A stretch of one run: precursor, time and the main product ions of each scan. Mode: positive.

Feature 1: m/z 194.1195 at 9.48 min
81.0135; 12
100.9929; 11
107.9617; 19
114.9505; 14
116.9998; 13
135.0448; 62
138.0665; 14
150.9875; 8
151.0734; 10
151.1095; 9
152.9542; 7
153.9487; 16
159.1192; 13
169.9593; 12
176.1543; 11
182.9067; 9
182.9662; 13
185.1308; 11
194.1184; 100

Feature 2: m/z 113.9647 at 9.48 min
82.9932; 20
90.9488; 57
91.0026; 95
91.9395; 17
92.0004; 62
92.9994; 10
98.0114; 20
100.0066; 24
100.9397; 19
102.0091; 16
105.9971; 5
113.9641; 100

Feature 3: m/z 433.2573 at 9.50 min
80.9480; 9
87.0462; 16
139.0076; 11
140.9845; 14
143.9395; 10
194.9994; 12
197.0151; 9
210.0368; 11
211.0965; 9
229.0008; 10
235.1433; 13
242.9955; 10
263.1331; 11
291.1709; 15
297.1032; 11
317.2062; 16
337.2054; 11
355.0761; 9
358.9363; 9
384.7650; 10
393.2919; 12
394.2870; 11
409.2832; 17
411.0395; 10
411.1756; 12
414.3107; 10
427.3165; 9
433.2532; 100

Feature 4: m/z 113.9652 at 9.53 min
81.9986; 19
85.9950; 17
90.9501; 11
91.0013; 70
92.0019; 90
100.0083; 21
100.9424; 23
102.0076; 9
113.9645; 100

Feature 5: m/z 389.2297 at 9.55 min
80.9483; 11
86.1017; 17
108.0919; 10
111.1194; 11
114.9512; 13
129.0486; 14
165.0610; 10
171.0330; 9
192.9284; 11
198.0208; 12
198.9620; 11
201.8288; 14
215.0591; 13
217.1068; 12
231.0311; 9
232.9180; 17
258.9104; 9
262.8933; 13
267.0068; 16
313.8814; 10
323.2403; 12
330.8712; 10
334.2857; 18
346.9638; 10
360.0623; 10
362.9081; 15
365.9525; 9
389.2316; 100

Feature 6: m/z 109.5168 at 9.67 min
78.0017; 21
81.9403; 4
83.0003; 10
86.0077; 15
87.0057; 100
88.0048; 8
96.0107; 55
98.0160; 5
99.0130; 10
105.0161; 9
106.0137; 9

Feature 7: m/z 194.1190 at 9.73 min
84.0441; 16
99.8991; 12
107.9620; 13
116.0038; 11
126.9846; 8
134.9641; 11
135.0480; 42
136.0533; 12
151.9413; 10
153.1241; 21
164.9868; 14
166.8728; 7
168.9959; 4
169.9644; 10
171.9535; 8
194.1219; 100

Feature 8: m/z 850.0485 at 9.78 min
78.0438; 9
113.9444; 7
184.0758; 16
228.9098; 11
229.9364; 8
243.9394; 11
250.9139; 6
286.9926; 7
319.9382; 19
370.0026; 7
405.0140; 13
447.2708; 7
460.1999; 7
502.3307; 6
527.6544; 7
563.9594; 7
599.2067; 7
632.5140; 8
635.9625; 10
675.9763; 19
783.6935; 7
789.5091; 6
792.8525; 7
802.9584; 6
807.9974; 100
809.0073; 33
828.4381; 6
850.0557; 18

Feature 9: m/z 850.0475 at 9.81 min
94.0352; 6
130.0502; 5
133.0002; 6
136.9257; 5
146.9818; 5
175.9897; 8
184.0709; 11
240.9732; 5
245.9380; 8
317.9360; 5
319.9346; 7
359.9401; 7
437.4346; 5
447.3318; 6
471.9609; 5
481.1568; 6
484.5570; 5
521.3946; 5
522.9891; 7
586.9463; 5
595.8631; 5
668.5786; 5
807.9987; 100
808.9854; 10
809.0237; 10
847.4706; 5
848.4459; 6
850.0474; 26

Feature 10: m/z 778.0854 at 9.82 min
86.0983; 11
93.0716; 12
95.0867; 9
124.9990; 11
169.0166; 9
184.0748; 100
225.9286; 9
239.0182; 8
253.1221; 14
271.8833; 8
281.0569; 9
355.0282; 9
392.2916; 12
426.7260; 9
457.9754; 9
504.3506; 9
504.9501; 9
521.1130; 9
537.9836; 10
557.8437; 8
575.5127; 9
597.4591; 15
598.4867; 12
627.0259; 8
693.9828; 23
696.5605; 9
736.0561; 15
737.0442; 9

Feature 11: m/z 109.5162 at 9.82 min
78.0001; 48
78.9982; 4
80.9415; 4
82.9995; 13
86.0084; 23
87.0052; 85
93.0041; 6
95.0139; 8
96.0102; 100
98.0140; 13
98.9404; 5
98.9589; 8
99.0141; 10
105.0159; 17

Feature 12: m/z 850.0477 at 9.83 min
146.9821; 5
175.9978; 5
177.0932; 5
182.9679; 7
183.1354; 8
184.0742; 13
185.9511; 5
213.0251; 5
227.9278; 16
243.9408; 7
245.9400; 8
261.1085; 6
282.8967; 7
290.9286; 6
317.9448; 10
319.9323; 7
342.3343; 6
439.1664; 5
460.9856; 5
494.2980; 8
502.2873; 6
675.9758; 5
746.8652; 5
748.1713; 5
769.0365; 6
780.5656; 6
807.9974; 100
809.0045; 21

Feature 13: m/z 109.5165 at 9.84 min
78.0000; 24
78.9995; 3
82.0037; 3
86.0091; 8
87.0055; 100
87.0859; 3
88.0070; 7
95.0126; 9
96.0104; 30
98.0160; 4
105.0123; 6
106.0207; 6

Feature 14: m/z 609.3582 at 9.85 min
121.1040; 12
166.0583; 11
168.0443; 10
195.0291; 10
205.1558; 10
207.7814; 12
214.8627; 9
223.0965; 9
228.1354; 8
243.0826; 16
255.8171; 14
266.8730; 9
275.0940; 9
293.0760; 10
309.9644; 13
323.1187; 8
337.1684; 8
365.9158; 12
369.3338; 9
397.2790; 9
479.3260; 13
502.2710; 11
522.0213; 8
529.1594; 10
541.0161; 8
568.2847; 8
607.5889; 10
609.3572; 100

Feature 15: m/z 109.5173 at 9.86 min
78.0006; 23
79.0211; 5
81.9401; 7
82.9962; 7
86.0074; 4
87.0051; 100
88.0066; 4
95.0140; 15
96.0100; 71
97.0103; 27
98.0133; 6
99.0148; 7
104.0189; 4
105.0163; 8
106.0181; 6

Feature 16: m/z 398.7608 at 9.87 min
82.9496; 51
86.0979; 51
123.0424; 38
140.0173; 50
146.9716; 46
154.1004; 49
166.0660; 46
169.0726; 44
175.0268; 41
181.0696; 42
196.0933; 36
209.1157; 45
237.1107; 42
242.0941; 45
267.9477; 46
269.0700; 42
279.8721; 42
311.3016; 79
314.8604; 41
319.2014; 100
319.7138; 42
331.0015; 40
337.1996; 97
338.2149; 68
338.3485; 90
359.0876; 44
367.2685; 47
397.1068; 37

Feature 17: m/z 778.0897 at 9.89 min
86.0983; 21
124.9992; 19
126.9742; 15
146.9621; 18
146.9815; 15
155.0901; 17
184.0747; 100
209.0254; 14
212.9200; 17
228.9043; 15
255.1288; 13
279.1221; 13
279.8882; 13
295.0193; 13
297.1300; 18
345.1640; 16
372.8708; 20
386.2719; 13
517.6674; 18
538.8908; 14
574.8885; 14
693.9936; 63
700.5640; 13
730.7802; 13
758.3077; 13
773.5057; 13
776.5146; 15
778.0807; 16

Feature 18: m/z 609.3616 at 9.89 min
87.0805; 46
140.0052; 57
149.0950; 52
153.0531; 51
157.0832; 56
198.0886; 60
242.9496; 59
247.0682; 48
251.0843; 49
271.0436; 59
272.1638; 52
297.1348; 59
300.8940; 79
317.9541; 70
324.9883; 59
325.9393; 75
326.9862; 49
337.1996; 62
370.9069; 51
395.2626; 59
481.2368; 63
525.2526; 65
578.1148; 49
591.1703; 51
592.3134; 65
607.0411; 57
607.2465; 52
607.3768; 100

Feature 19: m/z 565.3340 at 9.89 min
123.0869; 13
169.0902; 11
184.0899; 10
213.0592; 15
239.0742; 10
240.9093; 10
250.8687; 10
256.9829; 10
258.0650; 14
268.9059; 11
287.1572; 12
292.9945; 10
328.8940; 11
334.9733; 10
337.2070; 13
339.2118; 10
354.9381; 10
357.2375; 10
361.1620; 10
370.8834; 10
377.1616; 15
409.7856; 14
457.1927; 10
460.2397; 13
462.0735; 10
488.8741; 15
504.3634; 11
565.3326; 100

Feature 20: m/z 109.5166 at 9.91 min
77.9998; 36
80.9431; 3
81.9985; 4
82.9983; 5
87.0051; 100
88.0049; 21
89.0098; 3
95.0136; 13
96.0111; 56
97.0106; 22
98.0140; 15
99.0145; 16
99.9489; 4
107.0209; 9

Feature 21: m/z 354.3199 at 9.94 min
75.0278; 7
79.0216; 4
83.0894; 4
89.0418; 3
97.0503; 9
97.1033; 6
99.0472; 5
100.0638; 3
115.0762; 3
116.0806; 6
117.0742; 6
127.1006; 4
129.0735; 3
131.0878; 11
147.0851; 12
149.0996; 4
173.0503; 4
185.0253; 5
189.0428; 4
197.0525; 4
216.9754; 4
258.8629; 4
313.2921; 12
315.2687; 3
318.2500; 4
331.3032; 100
332.3022; 26
354.3164; 14

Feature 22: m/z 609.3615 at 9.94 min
95.0867; 11
99.0447; 9
101.0503; 10
115.0366; 10
123.1152; 11
124.0787; 14
143.0155; 11
184.9881; 10
205.1212; 10
219.7757; 9
260.9313; 9
272.8968; 9
277.1344; 9
293.1193; 14
321.2274; 14
323.1935; 10
325.1554; 9
339.2033; 13
425.1595; 9
425.2163; 10
427.1477; 10
429.0461; 9
500.5221; 16
511.9467; 12
535.0994; 11
544.1101; 13
561.3903; 9
609.3586; 100

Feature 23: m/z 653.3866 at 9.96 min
80.0545; 11
107.0861; 9
138.0078; 10
165.0904; 10
169.0925; 14
181.0775; 9
195.1007; 10
213.0079; 11
243.0376; 10
253.1043; 11
300.9821; 13
315.1394; 12
341.1585; 10
383.2094; 13
386.8154; 9
409.9948; 9
422.9388; 10
439.1465; 10
502.3198; 9
509.3199; 14
542.3818; 9
547.1871; 10
572.8239; 17
591.4672; 17
617.4055; 10
650.1097; 10
651.1463; 12
653.3924; 100

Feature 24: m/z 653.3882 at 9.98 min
115.0376; 13
123.0827; 20
179.0660; 14
207.8533; 18
209.0838; 15
214.0778; 27
234.0567; 13
234.1989; 11
236.0182; 12
242.8887; 14
251.1275; 11
289.1413; 14
290.1531; 13
311.1386; 11
312.8465; 17
340.2350; 15
369.0992; 12
419.0002; 15
424.7764; 14
476.7108; 15
478.3279; 12
505.9995; 14
549.6743; 12
552.2690; 11
613.1255; 18
614.1927; 12
644.2972; 15
653.3881; 100

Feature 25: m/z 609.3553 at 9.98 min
148.9351; 9
155.0745; 11
158.0974; 11
162.9975; 11
188.9639; 9
189.0443; 11
195.0977; 13
199.0572; 10
211.1259; 10
213.0340; 13
216.9660; 9
238.1189; 9
243.0880; 13
319.1891; 10
335.2838; 13
337.1880; 10
357.2279; 19
365.2752; 10
375.1582; 10
395.8548; 11
413.1345; 14
424.7861; 13
447.9760; 9
451.0847; 10
479.3779; 13
564.1464; 14
607.5098; 11
609.3572; 100

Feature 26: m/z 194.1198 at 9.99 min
95.0098; 11
107.9613; 13
108.9345; 8
109.9285; 8
109.9612; 8
112.0295; 8
135.0075; 8
135.0457; 28
135.0809; 7
151.0389; 9
151.9512; 4
167.0726; 6
169.9588; 14
173.0146; 2
176.9734; 5
188.9596; 7
194.1205; 100

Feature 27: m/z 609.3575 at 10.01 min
97.0666; 11
141.0583; 12
155.0690; 9
157.0211; 22
198.1320; 10
229.0172; 11
245.0832; 11
261.8369; 10
280.8960; 12
281.1055; 11
281.9193; 11
304.8052; 13
309.1127; 10
319.1149; 11
325.7636; 9
343.0394; 12
357.0919; 14
357.2520; 11
422.8142; 11
429.0475; 12
447.2094; 9
478.3495; 10
505.1606; 11
507.3531; 11
515.0138; 11
524.3035; 9
538.8868; 12
609.3601; 100

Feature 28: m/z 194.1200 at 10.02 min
109.1007; 5
109.9604; 6
112.9650; 7
132.9877; 6
135.0452; 34
150.1041; 6
151.9444; 7
152.9349; 3
153.9411; 6
169.9582; 13
182.1080; 10
194.1184; 100

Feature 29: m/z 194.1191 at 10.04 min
95.0516; 11
107.9635; 18
134.0685; 13
135.0479; 34
152.9381; 12
152.9518; 15
164.9865; 13
166.0857; 11
172.9945; 11
194.1194; 100

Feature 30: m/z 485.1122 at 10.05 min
83.0200; 8
115.0063; 5
131.0031; 5
175.0294; 5
193.0866; 8
203.0268; 5
209.0796; 7
224.0680; 7
225.0617; 4
228.0381; 6
249.1234; 8
265.1458; 4
280.0390; 5
299.0797; 4
307.0933; 5
342.8557; 4
375.1911; 8
378.0392; 5
423.2002; 6
423.8167; 7
431.2517; 7
436.8096; 4
441.7291; 4
442.8543; 7
447.3029; 4
456.3444; 6
458.2721; 5
485.1096; 100

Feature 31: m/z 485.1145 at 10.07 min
120.9953; 15
123.0451; 19
123.0798; 15
181.0861; 15
184.0753; 15
193.0808; 21
203.0273; 16
207.0546; 16
216.9714; 17
224.0702; 12
227.0391; 12
228.1633; 12
235.1084; 18
236.9900; 13
272.8845; 12
276.8840; 17
301.0414; 13
315.2144; 15
350.9793; 17
399.7689; 13
400.6699; 15
429.1154; 12
442.2011; 13
446.1992; 12
450.1487; 12
467.2374; 12
472.3237; 18
485.1104; 100

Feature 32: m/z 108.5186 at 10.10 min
77.0021; 19
77.9992; 39
86.0078; 19
87.0045; 100
88.0063; 12
89.9436; 4
89.9501; 7
96.0107; 93
97.0177; 11
98.0157; 23
98.9513; 6
105.0162; 37

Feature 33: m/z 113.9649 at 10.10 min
90.9493; 75
91.0048; 100
92.0022; 95
101.0096; 10
103.0092; 22
105.9536; 21
108.9622; 22
109.0118; 22
113.9642; 83

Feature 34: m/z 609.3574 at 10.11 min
93.0713; 7
97.1051; 9
107.9669; 7
125.0006; 11
139.0409; 7
175.0308; 9
183.0902; 10
275.0527; 14
281.2452; 7
283.1569; 8
291.1883; 8
306.0171; 9
317.2435; 12
321.2802; 9
337.2406; 12
342.8693; 8
367.0572; 9
390.3461; 9
396.9097; 9
399.2621; 8
407.7733; 11
415.3115; 16
433.2741; 8
456.1790; 8
471.0056; 11
523.3118; 8
607.3222; 17
609.3558; 100

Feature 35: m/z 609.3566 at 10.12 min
141.0921; 13
143.0361; 11
158.9316; 14
172.0512; 10
195.0374; 10
197.0815; 11
210.9986; 10
218.8752; 10
243.8203; 10
245.0755; 12
251.0882; 15
288.8018; 10
290.8720; 10
308.9042; 9
322.9290; 10
349.3005; 11
356.2287; 15
435.7940; 11
444.1410; 12
455.9776; 11
460.8545; 10
539.7101; 11
546.5293; 10
551.2600; 14
572.7556; 14
577.5085; 11
577.7136; 10
609.3549; 100

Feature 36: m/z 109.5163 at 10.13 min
78.0001; 20
79.0002; 6
80.0001; 4
80.9419; 5
81.9416; 4
82.9976; 5
86.0071; 9
87.0056; 100
88.0053; 30
96.0099; 52
97.0111; 14
98.0133; 3
99.0142; 23
105.0162; 4
106.0145; 9
107.0142; 5

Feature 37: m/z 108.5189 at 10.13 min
76.0047; 7
77.0017; 10
78.0002; 29
81.9411; 5
86.0090; 18
87.0051; 100
88.0196; 7
90.9036; 4
90.9835; 5
95.0128; 14
96.0116; 59
97.0174; 6
98.0152; 18
100.9432; 3
105.0168; 14
107.0071; 6

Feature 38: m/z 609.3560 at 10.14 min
91.0583; 7
99.0457; 8
115.9619; 7
123.0812; 8
135.1142; 7
155.0699; 7
219.1231; 7
231.0190; 7
234.9539; 7
251.1271; 8
253.0302; 10
280.8408; 8
304.9851; 7
338.1707; 7
343.8381; 9
344.9440; 10
418.8847; 8
465.1450; 8
470.8126; 8
504.3468; 7
516.1236; 7
517.1381; 7
527.4772; 8
529.5067; 8
563.0591; 10
591.2957; 10
607.3054; 8
609.3518; 100

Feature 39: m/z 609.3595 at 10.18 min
80.9482; 13
81.0739; 14
109.0643; 12
157.0850; 14
171.0639; 14
198.9630; 13
208.9914; 17
213.0547; 12
252.1217; 12
252.9942; 11
255.2337; 11
263.1251; 26
268.1232; 12
275.1469; 11
280.1360; 13
288.1498; 14
362.9789; 14
369.7804; 13
396.9572; 13
398.7673; 12
405.2846; 15
444.7768; 13
490.7655; 11
507.2713; 12
570.3330; 13
573.3023; 13
573.9670; 11
609.3547; 100

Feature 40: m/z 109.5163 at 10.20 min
78.0015; 16
82.9965; 4
86.0048; 8
87.0054; 100
88.0036; 19
90.0108; 5
90.9526; 4
95.0023; 4
96.0114; 66
97.0108; 5
98.0168; 4
98.9990; 4
99.0162; 8
99.9482; 3
105.0167; 11
106.0160; 5
107.0137; 4

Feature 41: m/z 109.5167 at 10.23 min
77.9992; 18
78.9987; 9
82.0012; 13
82.9968; 4
87.0062; 100
88.0053; 14
89.9526; 4
95.0139; 22
96.0104; 89
97.0099; 37
98.0137; 16
99.0133; 13
105.0142; 4
106.0156; 26

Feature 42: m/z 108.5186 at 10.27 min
77.9660; 8
78.0002; 9
80.9445; 8
81.9390; 7
86.0079; 29
87.0055; 100
95.0114; 17
96.0111; 60
97.0072; 10
98.0165; 20
99.9470; 5
100.0175; 5
105.0159; 13

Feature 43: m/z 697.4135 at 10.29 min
137.0622; 12
139.0358; 8
169.0024; 9
211.0749; 11
215.0607; 8
225.0389; 7
282.2790; 9
304.0566; 8
307.1628; 8
309.2967; 10
325.1469; 11
340.8453; 9
341.1440; 10
343.1624; 8
359.3708; 9
389.0568; 10
394.2133; 9
405.2218; 13
420.1904; 9
449.1746; 9
537.0215; 9
549.5568; 10
558.6898; 10
601.5116; 10
653.3626; 9
694.9064; 9
695.5710; 8
697.4161; 100

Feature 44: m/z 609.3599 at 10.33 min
115.0386; 89
136.0749; 69
170.0530; 74
191.0611; 98
199.1897; 61
209.0843; 59
222.9114; 72
233.0368; 74
242.8626; 56
256.0522; 69
275.0337; 57
277.2177; 67
289.1192; 80
291.1100; 100
314.8980; 69
321.0588; 74
359.1756; 74
365.1854; 78
367.1141; 69
422.2204; 54
474.1972; 54
504.1012; 65
518.2496; 54
545.1392; 56
557.5346; 59
607.3680; 65
607.4085; 76
607.4492; 61

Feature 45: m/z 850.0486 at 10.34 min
150.0113; 6
153.9896; 5
165.0073; 6
184.0822; 7
222.9260; 6
227.9245; 6
234.9716; 5
247.9362; 5
255.9819; 6
260.0317; 5
276.9765; 7
319.9364; 8
338.9360; 5
392.9634; 5
464.0287; 5
469.9954; 5
502.3337; 8
504.3347; 5
504.3618; 6
523.9460; 5
563.9700; 7
675.9749; 17
700.2481; 6
753.1804; 5
807.9965; 100
809.0044; 18
812.8019; 5
850.0496; 14

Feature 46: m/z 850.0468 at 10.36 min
141.0321; 5
175.9867; 6
184.0722; 12
197.0483; 5
214.1272; 7
226.9196; 5
228.9074; 6
236.9668; 6
238.9371; 6
269.9791; 8
277.9651; 6
291.9816; 5
297.1610; 7
299.9271; 9
339.9398; 10
388.9822; 6
405.2563; 6
414.3288; 5
478.3454; 7
509.0775; 6
624.3928; 8
675.9838; 16
695.9771; 6
808.0018; 100
809.0000; 14
810.0247; 15
830.9905; 6
850.0476; 21

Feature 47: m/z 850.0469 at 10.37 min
86.0957; 5
175.9886; 7
184.0697; 12
201.0898; 5
222.1224; 5
227.9597; 5
238.9554; 6
245.9370; 10
311.1443; 5
359.9443; 6
405.0492; 5
477.1292; 5
478.3363; 5
495.2021; 5
502.3268; 6
506.3440; 6
586.2839; 5
617.5737; 5
675.9807; 7
769.1977; 6
806.0704; 5
806.5772; 5
807.9991; 100
809.0036; 27
810.0148; 6
813.1126; 5
822.3478; 5
850.0587; 18

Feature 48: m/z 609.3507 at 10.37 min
125.0198; 51
131.0008; 40
132.9861; 42
154.9962; 55
201.7798; 73
226.9552; 40
237.0426; 42
268.9953; 41
278.1366; 41
292.1205; 52
330.9377; 49
339.2020; 51
371.1056; 56
377.1731; 63
381.1578; 37
394.2556; 41
431.1354; 44
444.1773; 45
461.1687; 70
486.8075; 44
487.4014; 58
503.8221; 52
513.6570; 37
535.1282; 38
547.2766; 41
551.0392; 37
598.7469; 62
607.2737; 100

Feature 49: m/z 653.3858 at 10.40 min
95.0850; 9
97.0664; 15
99.0441; 23
123.0417; 10
173.0141; 9
221.1201; 9
239.0607; 13
258.0703; 13
272.9871; 9
335.1791; 9
348.9153; 11
355.8906; 11
360.1693; 14
394.9315; 10
406.7426; 13
469.9140; 9
494.9332; 9
516.1392; 13
519.1068; 9
521.1891; 14
521.2410; 9
532.3484; 12
534.8616; 15
572.7457; 9
581.1353; 12
641.6345; 19
643.0607; 10
653.3881; 100

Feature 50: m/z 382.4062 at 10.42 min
77.0119; 6
80.9475; 7
123.0452; 18
125.0562; 8
143.0150; 14
165.0704; 8
182.9521; 9
183.0597; 7
197.0763; 7
199.0758; 7
203.9765; 8
212.0224; 7
237.0387; 9
253.1252; 6
253.1847; 7
255.1754; 5
269.9226; 9
281.2043; 8
311.1878; 8
324.7473; 5
324.9431; 7
340.3553; 6
340.3852; 6
341.1161; 8
344.2699; 10
360.2965; 8
360.8374; 5
382.4058; 100

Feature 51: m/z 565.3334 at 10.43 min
114.9838; 9
139.1454; 10
153.0831; 8
207.0731; 10
213.0282; 13
215.0338; 9
249.0032; 12
258.8510; 10
267.1227; 11
282.2766; 9
297.9109; 10
309.1280; 10
313.1255; 11
325.1016; 8
332.8959; 9
337.2002; 20
340.8439; 10
395.1656; 9
399.2670; 10
437.1198; 9
478.3199; 9
491.2955; 10
498.3529; 10
507.1932; 9
553.0956; 10
563.3073; 10
563.3795; 12
565.3370; 100

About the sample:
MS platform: maXis 4G
Run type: blank
Data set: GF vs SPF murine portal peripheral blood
